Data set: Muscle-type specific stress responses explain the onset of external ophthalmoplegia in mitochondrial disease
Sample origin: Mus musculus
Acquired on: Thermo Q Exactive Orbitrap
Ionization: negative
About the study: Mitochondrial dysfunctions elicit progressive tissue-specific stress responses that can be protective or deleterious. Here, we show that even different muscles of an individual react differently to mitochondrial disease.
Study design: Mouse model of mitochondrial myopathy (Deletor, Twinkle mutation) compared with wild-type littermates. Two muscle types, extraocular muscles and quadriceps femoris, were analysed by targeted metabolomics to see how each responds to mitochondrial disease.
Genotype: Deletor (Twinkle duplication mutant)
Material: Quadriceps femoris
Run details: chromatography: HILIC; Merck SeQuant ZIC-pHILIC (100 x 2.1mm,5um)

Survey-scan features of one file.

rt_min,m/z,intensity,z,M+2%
7.64,101.061,3.0e5,-,-
7.66,222.098,1.5e6,-,-
7.66,89.022,7.3e5,-,-
7.66,263.017,3.0e5,-,-
7.68,163.061,4.8e6,1,-
7.68,488.170,4.3e5,-,-
7.68,89.003,4.1e5,-,-
7.70,61.006,8.1e6,-,-
7.72,87.045,2.3e5,-,-
7.74,96.970,3.5e5,-,-
7.76,61.006,5.0e6,-,-
7.78,175.073,3.9e5,-,-
7.80,115.004,2.8e6,-,-
7.82,152.030,1.1e6,-,-
7.82,228.975,4.0e5,-,-
7.84,188.982,1.4e6,-,-
7.84,103.041,3.9e5,-,-
7.84,282.888,3.9e5,-,-
7.84,146.082,3.1e5,-,-
7.86,139.976,7.2e6,-,-
7.86,95.986,5.4e6,-,-
7.86,242.078,3.0e6,1,-
7.86,71.014,9.6e5,-,-
7.86,250.982,9.0e5,-,-
7.86,244.949,6.2e5,-,-
7.86,280.034,5.9e5,-,-
7.86,326.894,3.6e5,-,-
7.86,152.023,3.1e5,-,-
7.86,110.036,3.1e5,-,-
7.86,150.018,3.0e5,-,-
7.88,102.057,4.0e5,-,-
7.88,114.056,2.2e5,-,-
7.90,152.996,6.2e5,-,-
7.90,288.939,2.6e5,-,-
7.92,61.005,5.4e6,-,-
7.96,103.015,6.7e5,-,-
8.00,61.006,7.1e6,-,-
8.00,93.046,5.5e5,-,-
8.01,154.916,2.4e6,-,-
8.01,220.887,2.1e6,-,-
8.01,187.098,1.9e6,-,-
8.01,128.036,3.4e5,-,-
8.03,101.025,3.4e5,-,-
8.05,243.062,6.5e5,-,-
8.05,320.844,5.8e5,-,-
8.05,276.854,4.6e5,-,-
8.07,60.988,1.7e6,-,-
8.07,222.098,6.8e5,-,-
8.07,222.886,3.0e5,-,-
8.11,60.021,4.3e5,-,-
8.11,179.056,3.5e5,-,-
8.15,105.020,1.9e6,-,-
8.17,61.006,7.8e6,-,-
8.17,60.981,6.4e6,-,-
8.17,233.078,1.2e6,-,-
8.17,237.125,3.7e5,-,-
8.19,95.986,7.8e6,1,-
8.19,60.010,8.4e5,-,-
8.19,143.046,7.6e5,-,-
8.19,128.072,3.7e5,-,-
8.21,150.042,5.8e5,-,-
8.21,59.996,5.0e5,-,-
8.27,420.800,3.6e5,-,-
8.27,85.030,3.4e5,-,-
8.27,163.061,2.2e5,-,-
8.29,84.009,1.3e6,-,-
8.31,128.035,3.1e5,-,-
8.33,160.953,3.5e5,-,-
8.37,143.108,2.7e5,-,-
8.38,168.078,3.4e5,-,-
8.38,160.946,3.2e5,-,-
8.40,60.011,6.2e5,-,-
8.40,253.093,3.5e5,-,-
8.40,200.909,2.4e5,-,-
8.42,60.010,1.2e6,-,-
8.42,500.772,3.7e5,-,-
8.46,60.981,5.8e6,-,-
8.46,213.079,2.0e5,-,-
8.48,60.988,2.2e6,-,-
8.48,59.985,4.5e5,-,-
8.50,61.006,8.5e6,-,-
8.50,256.870,4.8e5,-,-
8.52,351.925,5.6e5,-,-
8.52,451.881,5.0e5,-,-
8.52,62.013,4.1e5,-,-
8.52,240.857,3.6e5,-,-
8.54,154.916,4.3e6,-,-
8.54,135.030,1.8e6,-,-
8.54,389.881,5.3e5,-,-
8.54,214.013,5.1e5,-,-
8.54,537.729,4.3e5,-,-
8.54,188.981,4.2e5,-,-
8.56,292.828,2.1e6,-,-
8.56,391.572,5.4e5,-,-
8.56,262.904,4.1e5,-,-
8.56,168.007,4.1e5,-,-
8.56,237.125,3.0e5,-,-
8.56,172.926,2.9e5,-,-
8.56,226.937,2.2e5,-,-
8.58,59.014,2.8e6,-,-
